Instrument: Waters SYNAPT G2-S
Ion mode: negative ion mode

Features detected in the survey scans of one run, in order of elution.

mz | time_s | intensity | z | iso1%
529.066 | 435 | 5.5e3 | - | -
295.103 | 435 | 5.4e3 | - | -
409.079 | 435 | 4.7e3 | - | -
783.242 | 435 | 4.5e3 | - | -
508.197 | 435 | 4.5e3 | - | -
191.019 | 435 | 4.4e3 | - | -
349.142 | 435 | 4.3e3 | - | -
392.141 | 435 | 3.8e3 | - | -
286.075 | 435 | 3.6e3 | - | -
360.137 | 435 | 3.3e3 | - | -
260.113 | 436 | 3.1e4 | - | -
130.086 | 436 | 3.0e4 | - | -
363.157 | 436 | 2.9e4 | 1 | 20
321.095 | 436 | 2.0e4 | - | -
407.146 | 436 | 1.8e4 | - | -
345.147 | 436 | 1.4e4 | 1 | 28
339.124 | 436 | 1.2e4 | - | -
368.095 | 436 | 1.2e4 | - | -
304.086 | 436 | 1.1e4 | - | -
292.122 | 436 | 8.9e3 | - | -
280.130 | 436 | 8.0e3 | - | -
523.124 | 436 | 8.0e3 | - | -
242.103 | 436 | 7.4e3 | - | -
387.126 | 436 | 6.0e3 | - | -
238.108 | 436 | 5.4e3 | - | -
325.040 | 436 | 5.2e3 | - | -
384.180 | 436 | 4.9e3 | - | -
318.065 | 436 | 4.8e3 | - | -
346.097 | 436 | 4.2e3 | - | -
235.062 | 436 | 3.5e3 | - | -
210.076 | 436 | 3.4e3 | - | -
423.097 | 437 | 2.9e4 | - | -
241.119 | 437 | 1.4e4 | - | -
343.140 | 437 | 1.2e4 | - | -
254.012 | 437 | 1.2e4 | - | -
353.072 | 437 | 1.2e4 | - | -
653.210 | 437 | 1.0e4 | - | -
764.161 | 437 | 8.5e3 | - | -
211.061 | 437 | 8.4e3 | - | -
649.118 | 437 | 7.8e3 | - | -
315.018 | 437 | 7.4e3 | - | -
346.071 | 437 | 7.0e3 | - | -
369.029 | 437 | 6.3e3 | - | -
257.150 | 437 | 6.2e3 | - | -
258.134 | 437 | 5.7e3 | - | -
371.135 | 437 | 5.6e3 | - | -
210.088 | 437 | 5.2e3 | - | -
223.108 | 437 | 5.0e3 | - | -
451.086 | 437 | 4.6e3 | - | -
685.354 | 437 | 4.4e3 | - | -
311.116 | 437 | 4.0e3 | - | -
353.034 | 437 | 4.0e3 | - | -
1013.232 | 438 | 2.5e4 | 1 | 47
323.122 | 438 | 1.9e4 | - | -
313.122 | 438 | 1.6e4 | - | -
615.071 | 438 | 1.6e4 | 1 | 28
296.089 | 438 | 1.5e4 | - | -
477.139 | 438 | 1.4e4 | 1 | 39
239.059 | 438 | 1.4e4 | - | -
495.120 | 438 | 1.4e4 | - | -
1035.215 | 438 | 1.4e4 | - | -
250.132 | 438 | 1.2e4 | - | -
451.032 | 438 | 1.2e4 | - | -
330.076 | 438 | 1.1e4 | - | -
170.045 | 438 | 1.0e4 | - | -
203.128 | 438 | 8.6e3 | - | -
128.034 | 438 | 8.5e3 | - | -
351.087 | 438 | 7.5e3 | - | -
358.055 | 438 | 7.3e3 | - | -
288.091 | 438 | 6.3e3 | - | -
595.114 | 438 | 6.1e3 | - | -
460.092 | 438 | 6.0e3 | - | -
279.054 | 438 | 6.0e3 | - | -
468.037 | 438 | 6.0e3 | - | -
336.073 | 438 | 6.0e3 | - | -
732.188 | 438 | 5.8e3 | - | -
490.020 | 438 | 5.7e3 | - | -
270.109 | 438 | 5.0e3 | - | -
595.046 | 438 | 4.6e3 | - | -
730.113 | 438 | 4.5e3 | - | -
386.043 | 438 | 4.4e3 | - | -
259.968 | 438 | 3.3e3 | - | -
405.049 | 438 | 3.2e3 | - | -
205.107 | 439 | 2.5e4 | - | -
240.124 | 439 | 2.1e4 | - | -
581.160 | 439 | 1.8e4 | 1 | 30
267.090 | 439 | 1.5e4 | - | -
299.078 | 439 | 1.1e4 | - | -
401.200 | 439 | 1.1e4 | 1 | 26
306.102 | 439 | 8.6e3 | - | -
408.091 | 439 | 8.3e3 | - | -
285.134 | 439 | 4.7e3 | - | -
207.068 | 439 | 4.2e3 | - | -
342.066 | 439 | 4.1e3 | - | -
411.113 | 439 | 3.8e3 | - | -
267.134 | 439 | 3.4e3 | - | -
503.121 | 440 | 2.1e4 | 1 | 49
831.379 | 440 | 1.3e4 | - | -
599.073 | 440 | 1.1e4 | 1 | 30
502.164 | 440 | 9.5e3 | - | -
277.156 | 440 | 7.4e3 | - | -
247.064 | 440 | 7.4e3 | - | -
231.069 | 440 | 6.5e3 | - | -
763.257 | 440 | 6.0e3 | - | -
268.028 | 440 | 5.7e3 | - | -
409.059 | 440 | 5.5e3 | - | -
341.089 | 440 | 5.5e3 | - | -
472.182 | 440 | 5.3e3 | - | -
309.010 | 440 | 5.2e3 | - | -
437.204 | 440 | 4.8e3 | - | -
276.090 | 440 | 4.1e3 | - | -
341.123 | 440 | 4.0e3 | - | -
585.093 | 440 | 3.4e3 | - | -
524.146 | 441 | 1.4e4 | - | -
407.102 | 441 | 1.3e4 | - | -
820.388 | 441 | 1.2e4 | - | -
243.134 | 441 | 1.0e4 | - | -
475.162 | 441 | 9.3e3 | - | -
413.156 | 441 | 8.0e3 | - | -
515.122 | 441 | 7.8e3 | - | -
214.033 | 441 | 7.6e3 | - | -
303.097 | 441 | 6.8e3 | - | -
531.119 | 441 | 6.4e3 | - | -
462.151 | 441 | 5.9e3 | - | -
615.105 | 441 | 4.0e3 | - | -
688.253 | 441 | 4.0e3 | - | -
286.130 | 441 | 3.9e3 | - | -
538.290 | 441 | 3.8e3 | - | -
469.044 | 441 | 3.6e3 | - | -
259.118 | 441 | 3.3e3 | - | -
336.113 | 443 | 2.9e4 | - | -
517.136 | 443 | 2.4e4 | 1 | 29
551.179 | 443 | 2.1e4 | 1 | 31
224.092 | 443 | 1.5e4 | - | -
386.077 | 443 | 1.3e4 | - | -
389.125 | 443 | 9.6e3 | 1 | 39
307.139 | 443 | 9.5e3 | - | -
264.088 | 443 | 9.4e3 | - | -
501.126 | 443 | 6.9e3 | - | -
332.118 | 443 | 6.9e3 | - | -
565.139 | 443 | 5.8e3 | - | -
381.081 | 443 | 5.8e3 | - | -
361.113 | 443 | 5.6e3 | - | -
500.124 | 443 | 5.3e3 | - | -
362.154 | 443 | 3.5e3 | - | -
349.185 | 443 | 3.5e3 | - | -
318.102 | 443 | 3.4e3 | - | -
364.144 | 443 | 3.3e3 | - | -
326.016 | 444 | 2.9e4 | 1 | 16
479.157 | 444 | 2.7e4 | - | -
130.086 | 444 | 2.6e4 | - | -
332.081 | 444 | 2.1e4 | - | -
311.060 | 444 | 1.8e4 | 1 | 17
159.065 | 444 | 1.8e4 | - | -
193.035 | 444 | 1.6e4 | - | -
441.177 | 444 | 1.5e4 | 1 | 32
319.139 | 444 | 1.3e4 | - | -
415.032 | 444 | 9.3e3 | - | -
352.144 | 444 | 9.3e3 | - | -
344.030 | 444 | 9.2e3 | - | -
541.266 | 444 | 8.8e3 | - | -
364.017 | 444 | 8.0e3 | - | -
336.156 | 444 | 7.4e3 | - | -
509.168 | 444 | 7.0e3 | - | -
351.068 | 444 | 6.6e3 | - | -
251.070 | 444 | 6.1e3 | - | -
301.176 | 444 | 6.0e3 | - | -
523.182 | 444 | 5.9e3 | - | -
354.159 | 444 | 5.9e3 | - | -
217.017 | 444 | 5.5e3 | - | -
667.191 | 444 | 5.0e3 | - | -
427.172 | 444 | 5.0e3 | - | -
252.088 | 444 | 4.7e3 | - | -
573.161 | 444 | 4.4e3 | - | -
367.105 | 444 | 4.0e3 | - | -
483.187 | 444 | 3.8e3 | - | -
465.177 | 444 | 3.6e3 | - | -
461.242 | 444 | 3.6e3 | - | -
393.123 | 445 | 2.4e4 | 1 | 19
346.061 | 445 | 2.4e4 | - | -
321.155 | 445 | 1.5e4 | - | -
523.147 | 445 | 1.3e4 | - | -
329.161 | 445 | 1.2e4 | - | -
378.141 | 445 | 1.2e4 | 1 | 23
692.328 | 445 | 1.2e4 | - | -
263.113 | 445 | 8.5e3 | - | -
543.083 | 445 | 7.7e3 | - | -
545.131 | 445 | 7.5e3 | 1 | 33
397.060 | 445 | 7.2e3 | - | -
406.156 | 445 | 5.0e3 | - | -
553.230 | 445 | 4.7e3 | - | -
459.187 | 445 | 4.3e3 | - | -
607.072 | 445 | 4.0e3 | - | -
356.182 | 445 | 3.8e3 | - | -
407.062 | 446 | 2.9e4 | 1 | 24
393.102 | 446 | 2.3e4 | 1 | 21
471.163 | 446 | 2.0e4 | - | -
355.050 | 446 | 1.8e4 | - | -
421.126 | 446 | 1.5e4 | - | -
409.097 | 446 | 1.1e4 | - | -
477.176 | 446 | 9.8e3 | - | -
228.124 | 446 | 9.5e3 | - | -
127.076 | 446 | 6.3e3 | - | -
221.048 | 446 | 5.8e3 | - | -
392.176 | 446 | 5.5e3 | - | -
493.171 | 446 | 5.4e3 | - | -
417.142 | 446 | 4.9e3 | - | -
327.112 | 446 | 4.7e3 | - | -
171.065 | 446 | 4.5e3 | - | -
489.179 | 446 | 4.2e3 | - | -
701.267 | 446 | 4.1e3 | - | -
279.134 | 446 | 3.6e3 | - | -
421.184 | 447 | 2.9e4 | - | -
723.181 | 447 | 2.3e4 | 1 | 34
399.040 | 447 | 2.1e4 | - | -
469.134 | 447 | 1.6e4 | - | -
499.256 | 447 | 1.6e4 | 1 | 26
126.092 | 447 | 1.1e4 | - | -
401.111 | 447 | 8.8e3 | - | -
271.028 | 447 | 7.8e3 | - | -
357.065 | 447 | 7.7e3 | - | -
415.198 | 447 | 7.4e3 | - | -
450.182 | 447 | 5.7e3 | - | -
359.113 | 447 | 4.8e3 | - | -
277.075 | 447 | 4.8e3 | - | -
349.133 | 447 | 4.8e3 | - | -
189.055 | 447 | 4.2e3 | - | -
265.118 | 447 | 3.9e3 | - | -
421.097 | 448 | 3.0e4 | 1 | 25
367.050 | 448 | 2.8e4 | - | -
521.205 | 448 | 2.7e4 | - | -
253.075 | 448 | 2.7e4 | - | -
545.218 | 448 | 2.2e4 | - | -
951.150 | 448 | 2.2e4 | - | -
573.038 | 448 | 1.8e4 | 1 | 26
365.071 | 448 | 1.6e4 | 1 | 26
913.173 | 448 | 1.5e4 | - | -
217.108 | 448 | 1.2e4 | - | -
491.044 | 448 | 1.2e4 | - | -
204.069 | 448 | 1.0e4 | - | -
467.033 | 448 | 9.1e3 | - | -
123.044 | 448 | 7.8e3 | - | -
267.067 | 448 | 7.5e3 | - | -
452.118 | 448 | 7.5e3 | - | -
973.133 | 448 | 6.9e3 | - | -
299.092 | 448 | 6.2e3 | - | -
291.000 | 448 | 5.8e3 | - | -
953.153 | 448 | 5.4e3 | - | -
169.087 | 448 | 5.3e3 | - | -
440.173 | 448 | 3.7e3 | - | -
313.110 | 448 | 3.4e3 | - | -
228.034 | 449 | 1.9e4 | - | -
194.082 | 449 | 1.9e4 | - | -
381.229 | 449 | 1.9e4 | - | -
355.104 | 449 | 1.8e4 | 1 | 21
295.128 | 449 | 1.8e4 | - | -
263.060 | 449 | 1.6e4 | - | -
592.173 | 449 | 1.5e4 | 1 | 35
796.291 | 449 | 1.5e4 | - | -
537.165 | 449 | 1.3e4 | 1 | 45
769.143 | 449 | 1.3e4 | - | -
379.213 | 449 | 1.2e4 | - | -
215.092 | 449 | 1.1e4 | - | -
283.098 | 449 | 1.1e4 | - | -
308.118 | 449 | 9.4e3 | - | -
778.164 | 449 | 8.6e3 | 1 | 39
595.021 | 449 | 8.4e3 | - | -
569.208 | 449 | 5.3e3 | - | -
404.140 | 449 | 5.0e3 | - | -
333.155 | 449 | 4.9e3 | - | -
246.991 | 449 | 4.5e3 | - | -
398.140 | 449 | 4.3e3 | - | -
241.108 | 449 | 3.9e3 | - | -
423.167 | 449 | 3.7e3 | - | -
301.124 | 450 | 2.8e4 | - | -
445.046 | 450 | 2.1e4 | 1 | 19
524.173 | 450 | 2.1e4 | 1 | 33
378.177 | 450 | 2.0e4 | - | -
251.060 | 450 | 1.6e4 | - | -
295.040 | 450 | 1.6e4 | - | -
282.135 | 450 | 1.4e4 | - | -
416.194 | 450 | 1.3e4 | 1 | 31
469.085 | 450 | 1.1e4 | 1 | 25
167.037 | 450 | 1.0e4 | - | -
309.146 | 450 | 9.8e3 | - | -
348.141 | 450 | 9.1e3 | - | -
711.310 | 450 | 7.8e3 | 1 | 42
563.143 | 450 | 7.1e3 | - | -
326.173 | 450 | 7.0e3 | - | -
451.072 | 450 | 6.8e3 | - | -
390.161 | 450 | 6.7e3 | - | -
243.124 | 450 | 6.2e3 | - | -
443.121 | 450 | 5.4e3 | - | -
589.127 | 450 | 5.4e3 | - | -
501.107 | 450 | 4.3e3 | - | -
452.078 | 450 | 4.1e3 | - | -
653.211 | 450 | 3.4e3 | - | -
173.081 | 451 | 2.4e4 | - | -
341.125 | 451 | 2.1e4 | - | -
225.077 | 451 | 1.8e4 | - | -
1069.435 | 451 | 1.5e4 | - | -
240.124 | 451 | 1.4e4 | - | -
565.131 | 451 | 1.4e4 | - | -
363.130 | 451 | 1.3e4 | - | -
1021.284 | 451 | 1.2e4 | - | -
621.190 | 451 | 7.3e3 | - | -
448.166 | 451 | 6.7e3 | - | -
369.119 | 451 | 5.8e3 | - | -
665.174 | 451 | 5.8e3 | - | -
433.118 | 451 | 5.6e3 | - | -
399.130 | 451 | 5.4e3 | - | -
527.106 | 451 | 4.5e3 | - | -
437.023 | 451 | 4.5e3 | - | -
655.264 | 451 | 4.0e3 | - | -
1089.300 | 452 | 2.6e4 | - | -
1031.401 | 452 | 1.7e4 | 1 | 56
643.173 | 452 | 1.3e4 | - | -
675.271 | 452 | 1.0e4 | - | -
374.183 | 452 | 8.6e3 | - | -
540.209 | 452 | 8.4e3 | - | -
358.098 | 452 | 7.6e3 | - | -
201.113 | 452 | 6.4e3 | - | -
340.188 | 452 | 6.2e3 | - | -
597.096 | 452 | 6.1e3 | - | -
297.115 | 452 | 5.9e3 | - | -
421.173 | 452 | 5.6e3 | - | -
353.070 | 452 | 5.6e3 | - | -
361.167 | 452 | 5.5e3 | - | -
368.217 | 452 | 4.3e3 | - | -
515.251 | 452 | 4.2e3 | - | -
710.307 | 453 | 1.8e4 | - | -
733.170 | 453 | 1.8e4 | 1 | 45
379.104 | 453 | 8.7e3 | - | -
539.251 | 453 | 7.4e3 | - | -
755.152 | 453 | 7.3e3 | - | -
510.244 | 453 | 5.3e3 | - | -
366.166 | 453 | 5.2e3 | - | -
507.151 | 453 | 4.8e3 | - | -
545.201 | 453 | 3.9e3 | - | -
263.096 | 453 | 3.5e3 | - | -
791.433 | 455 | 2.7e4 | 2 | 89
613.090 | 455 | 2.1e4 | 1 | 32
535.184 | 455 | 2.1e4 | - | -
345.156 | 455 | 1.8e4 | 1 | 22
459.153 | 455 | 1.7e4 | - | -
239.059 | 455 | 1.5e4 | - | -
292.123 | 455 | 1.5e4 | - | -
343.140 | 455 | 1.4e4 | - | -
297.098 | 455 | 1.3e4 | - | -
205.050 | 455 | 1.2e4 | - | -
353.128 | 455 | 1.1e4 | - | -
391.071 | 455 | 8.2e3 | - | -
372.095 | 455 | 4.7e3 | - | -
381.119 | 455 | 4.3e3 | - | -
434.110 | 455 | 3.9e3 | - | -
306.995 | 455 | 3.5e3 | - | -
399.163 | 455 | 3.3e3 | - | -
171.102 | 456 | 2.9e4 | - | -
649.180 | 456 | 2.7e4 | 1 | 35
508.182 | 456 | 2.0e4 | - | -
395.082 | 456 | 1.9e4 | 1 | 24
175.024 | 456 | 1.8e4 | - | -
237.080 | 456 | 1.7e4 | - | -
583.123 | 456 | 1.7e4 | - | -
309.056 | 456 | 1.5e4 | - | -
331.157 | 456 | 1.5e4 | 1 | 25
482.205 | 456 | 1.4e4 | - | -
113.024 | 456 | 1.2e4 | - | -
541.267 | 456 | 8.9e3 | 1 | 42
288.092 | 456 | 5.0e3 | - | -
351.182 | 456 | 4.7e3 | - | -
718.309 | 456 | 4.2e3 | - | -
533.132 | 456 | 3.9e3 | - | -
434.187 | 456 | 3.6e3 | - | -
269.013 | 456 | 3.4e3 | - | -
128.107 | 457 | 2.8e4 | - | -
327.109 | 457 | 2.4e4 | - | -
452.049 | 457 | 1.4e4 | - | -
496.131 | 457 | 1.3e4 | - | -
358.199 | 457 | 1.2e4 | - | -
427.071 | 457 | 1.0e4 | - | -
396.176 | 457 | 9.0e3 | - | -
623.201 | 457 | 7.0e3 | - | -
383.161 | 457 | 6.7e3 | - | -
226.018 | 457 | 6.7e3 | - | -
437.229 | 457 | 6.5e3 | - | -
425.056 | 457 | 6.4e3 | - | -
355.087 | 457 | 6.4e3 | - | -
567.156 | 457 | 6.3e3 | - | -
498.203 | 457 | 5.9e3 | - | -
413.182 | 457 | 5.2e3 | - | -
479.158 | 457 | 5.1e3 | - | -
554.103 | 457 | 4.7e3 | - | -
287.150 | 457 | 4.2e3 | - | -
703.283 | 457 | 4.0e3 | - | -
427.162 | 457 | 3.8e3 | - | -
359.135 | 458 | 3.0e4 | 1 | 21
256.119 | 458 | 2.6e4 | - | -
446.110 | 458 | 2.0e4 | - | -
483.189 | 458 | 1.8e4 | - | -
